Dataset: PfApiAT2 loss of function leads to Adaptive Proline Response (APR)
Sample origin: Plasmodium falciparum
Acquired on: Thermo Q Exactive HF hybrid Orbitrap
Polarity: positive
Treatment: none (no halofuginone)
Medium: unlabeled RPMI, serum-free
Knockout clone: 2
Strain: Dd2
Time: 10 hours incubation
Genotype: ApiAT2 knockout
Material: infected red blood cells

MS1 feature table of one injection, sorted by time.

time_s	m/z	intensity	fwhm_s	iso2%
209	170.081	4.8e5	19	-
209	186.213	3.9e5	11	-
210	158.027	3.7e6	3	-
211	144.065	4.1e5	11	-
211	186.214	3.3e5	7	-
212	115.095	2.2e6	6	-
213	80.049	4.3e5	1	-
214	158.027	3.9e6	1	-
214	186.213	4.2e5	6	-
214	334.302	3.4e5	3	-
216	115.095	1.9e6	1	-
217	115.095	1.6e6	1	-
218	108.081	1.6e6	5	-
219	214.085	3.6e5	12	-
219	124.087	2.1e6	3	-
219	186.213	5.5e5	9	-
220	274.176	4.0e5	25	-
221	158.027	3.9e6	9	-
221	108.081	1.7e6	2	-
221	124.087	2.7e6	2	-
221	115.095	1.3e6	2	-
221	678.175	2.9e6	14	11
221	731.179	1.8e6	16	38
222	186.218	1.1e6	12	-
222	714.152	4.3e5	12	-
222	115.095	1.0e6	1	-
222	130.159	1.8e6	22	-
222	123.056	9.4e5	2	-
222	81.053	7.1e5	6	-
222	186.214	4.8e5	9	-
223	74.096	2.0e6	2	-
224	124.039	4.6e5	2	-
224	81.053	7.2e5	6	-
224	100.076	3.4e5	18	-
224	186.214	5.5e5	6	-
224	187.218	3.2e5	3	-
225	124.087	3.7e6	6	-
226	186.214	6.1e5	5	-
226	74.096	2.0e6	1	-
227	124.039	6.2e5	8	-
228	653.141	2.9e5	1	-
228	108.081	2.0e6	7	-
228	102.128	6.7e5	20	-
228	187.218	3.1e5	2	-
228	124.087	3.9e6	3	-
228	74.096	3.0e6	3	-
228	170.081	1.1e6	15	-
228	80.948	3.0e5	29	-
229	187.218	2.9e5	3	-
229	108.081	2.0e6	2	-
229	265.003	4.9e5	62	-
229	125.090	3.0e5	34	-
229	334.331	2.9e5	7	-
229	523.854	2.8e5	6	-
230	500.838	3.1e5	7	27
230	158.027	3.8e6	3	-
230	151.096	1.4e6	2	-
231	214.085	4.2e5	4	-
232	151.096	1.9e6	1	-
232	347.123	6.0e5	22	-
232	187.218	3.1e5	2	-
233	130.159	2.8e6	11	-
234	186.213	6.9e5	8	-
234	114.092	1.4e6	7	-
235	123.081	3.0e5	25	-
236	108.081	2.2e6	6	-
236	187.218	3.9e5	4	-
236	230.088	4.8e5	17	-
237	348.107	2.7e5	17	-
237	717.200	3.1e6	8	35
237	108.081	2.7e6	2	-
237	338.049	1.1e6	1	-
237	194.067	1.0e6	16	-
237	700.172	9.5e5	7	-
237	186.213	9.4e5	7	-
237	340.046	8.1e5	1	-
237	446.053	7.6e5	1	-
237	80.049	7.1e5	5	-
237	336.052	5.6e5	1	-
237	699.164	5.3e5	9	-
237	448.050	4.6e5	1	-
237	173.078	4.3e5	14	-
237	179.040	3.5e5	1	-
237	342.043	3.5e5	1	-
237	620.435	3.2e5	7	-
237	177.043	3.2e5	1	-
237	711.068	3.1e5	1	-
237	713.065	2.9e5	5	-
237	391.053	2.7e5	2	-
237	499.056	2.7e5	2	-
237	393.049	2.7e5	1	-
237	73.798	2.6e5	8	-
237	715.063	2.6e5	1	-
237	702.169	2.8e5	9	-
238	151.096	3.0e6	14	-
238	662.201	4.8e5	9	-
238	745.231	3.1e5	7	-
239	123.056	2.1e6	2	-
239	168.123	2.8e5	14	-
239	701.175	2.7e5	7	-
239	124.087	3.7e6	4	-
239	89.060	4.4e5	18	-
239	655.135	4.3e5	9	-
241	187.218	4.7e5	5	-
241	654.131	1.0e6	10	-
241	121.040	8.5e5	2	-
242	102.128	6.6e5	16	-
242	124.087	3.6e6	4	-
242	108.081	2.7e6	3	-
242	618.155	1.7e6	10	-
243	139.050	1.7e6	2	-
243	656.129	3.2e5	10	-
243	671.155	3.9e5	9	-
245	187.219	4.2e5	5	-
245	108.081	2.8e6	3	-
246	124.087	3.8e6	1	-
246	139.050	3.3e6	5	-
246	186.213	1.0e6	9	-
247	334.326	4.7e5	6	-
247	121.040	2.5e6	2	-
247	140.053	2.6e5	9	-
248	124.087	3.9e6	2	-
248	108.081	2.9e6	2	-
248	186.235	3.2e5	11	-
248	139.050	3.1e6	4	-
248	121.040	2.9e6	3	-
248	104.107	3.2e5	5	-
249	74.096	2.6e6	1	-
249	187.218	4.6e5	8	-
249	214.180	4.3e5	14	-
249	124.087	3.7e6	1	-
250	124.087	3.8e6	3	-
250	74.096	3.2e6	4	-
250	102.128	6.7e5	7	-
250	80.948	4.2e5	29	-
250	108.081	2.8e6	3	-
250	186.213	1.1e6	12	-
252	74.096	2.5e6	2	-
253	650.181	3.1e6	5	-
253	703.184	1.2e6	5	32
253	686.157	3.7e5	5	-
254	187.219	5.1e5	2	-
254	159.030	3.8e5	72	-
254	652.186	3.4e5	4	-
254	685.148	2.9e5	6	-
257	214.081	2.9e5	7	-
257	187.218	5.0e5	4	-
257	651.144	1.0e6	16	-
257	652.150	7.5e5	17	-
257	104.107	3.3e5	4	-
258	186.214	1.2e6	14	-
258	334.326	4.8e5	8	-
258	133.086	4.1e5	13	-
258	108.081	3.1e6	4	-
258	669.179	1.3e6	23	-
258	614.180	3.3e5	16	-
258	124.087	3.7e6	7	-
259	653.142	3.2e5	11	-
261	124.087	3.2e6	3	-
261	697.209	3.9e5	14	-
261	299.100	5.9e5	10	-
262	315.095	6.2e5	11	-
262	217.104	7.4e5	13	-
262	187.218	5.6e5	8	-
263	104.107	3.3e5	1	-
263	108.081	3.3e6	3	-
263	136.062	4.2e5	12	-
264	74.096	3.3e6	2	-
264	159.030	4.2e5	11	-
264	186.213	2.1e6	7	-
264	86.095	4.2e5	5	-
264	336.052	4.2e5	3	-
264	353.047	3.9e5	6	-
264	234.221	3.7e5	4	-
264	339.118	3.7e5	3	-
264	186.238	3.6e5	3	-
264	342.043	3.5e5	4	-
264	711.067	2.8e5	2	-
264	285.046	2.8e5	2	-
264	442.059	2.8e5	1	-
265	124.087	3.3e6	3	-
265	220.206	2.7e5	3	-
265	187.219	8.4e5	6	-
266	330.086	4.5e5	13	-
266	118.065	9.7e5	48	-
267	334.337	4.0e5	2	-
268	671.176	5.1e5	17	-
268	159.030	4.5e5	5	-
268	338.341	3.9e5	3	-
268	670.182	5.8e5	14	-
268	104.107	4.3e5	2	-
268	83.576	5.6e5	9	-
268	550.628	3.9e5	7	-
269	212.074	3.2e5	27	-
270	152.107	3.7e5	5	-
270	86.095	3.7e5	4	-
270	214.079	3.4e5	24	-
270	141.000	2.0e6	160	-
270	186.213	2.2e6	7	-
270	83.060	4.0e5	13	-
